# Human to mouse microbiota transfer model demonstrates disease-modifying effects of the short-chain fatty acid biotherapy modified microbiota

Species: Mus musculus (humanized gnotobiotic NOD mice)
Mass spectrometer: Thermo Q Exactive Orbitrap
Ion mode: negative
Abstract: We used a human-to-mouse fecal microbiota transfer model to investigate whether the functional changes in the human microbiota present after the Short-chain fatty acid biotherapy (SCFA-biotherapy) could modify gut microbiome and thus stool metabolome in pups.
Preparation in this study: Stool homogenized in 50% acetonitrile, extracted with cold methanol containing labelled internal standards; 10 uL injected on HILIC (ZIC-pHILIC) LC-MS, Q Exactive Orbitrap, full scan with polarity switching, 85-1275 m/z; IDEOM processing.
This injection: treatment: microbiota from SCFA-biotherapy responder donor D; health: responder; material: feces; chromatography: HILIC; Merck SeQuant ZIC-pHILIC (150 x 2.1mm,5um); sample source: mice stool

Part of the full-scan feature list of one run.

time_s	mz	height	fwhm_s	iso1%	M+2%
938	139.0012	3.7e5	15	-	-
939	317.1468	1.0e6	14	18	-
939	99.0087	7.1e5	18	-	-
939	303.1196	3.9e5	16	-	-
939	366.0497	3.2e5	27	-	-
940	167.0349	1.4e6	17	-	-
940	148.0614	1.4e6	15	-	-
940	329.1470	4.1e5	16	-	-
940	347.0584	3.8e5	16	-	-
941	168.9907	7.0e5	14	-	-
941	117.0298	4.5e5	16	-	-
941	154.9752	3.7e5	14	-	-
942	301.1517	1.8e6	17	14	-
942	129.0192	1.7e6	19	-	-
942	90.9712	1.5e6	45	-	-
942	207.0158	9.0e5	16	-	-
942	471.0854	5.0e5	23	-	-
942	117.0117	4.6e5	17	-	-
942	260.0233	3.1e5	15	-	-
943	346.0556	2.9e6	16	-	-
943	260.1251	1.5e6	14	10	-
943	295.0670	6.7e5	16	-	-
943	210.0518	5.6e5	15	-	-
944	294.0832	2.2e6	38	12	-
944	358.1616	1.3e6	21	19	-
944	251.0551	8.4e5	16	-	-
944	275.0667	5.5e5	18	-	-
944	117.0060	4.2e5	11	-	-
944	229.0826	3.6e5	18	-	-
945	443.1779	1.2e6	24	22	-
945	233.0777	1.1e6	28	12	-
945	156.9434	4.2e5	66	-	-
946	132.0665	2.9e6	15	6	-
946	322.1142	7.7e5	19	-	-
946	260.0888	5.7e5	44	-	-
946	371.2183	5.3e5	369	25	-
946	284.0896	3.6e5	16	-	-
947	162.0771	2.7e6	16	7	-
947	305.0877	1.5e6	20	13	-
947	154.0510	9.2e5	17	-	-
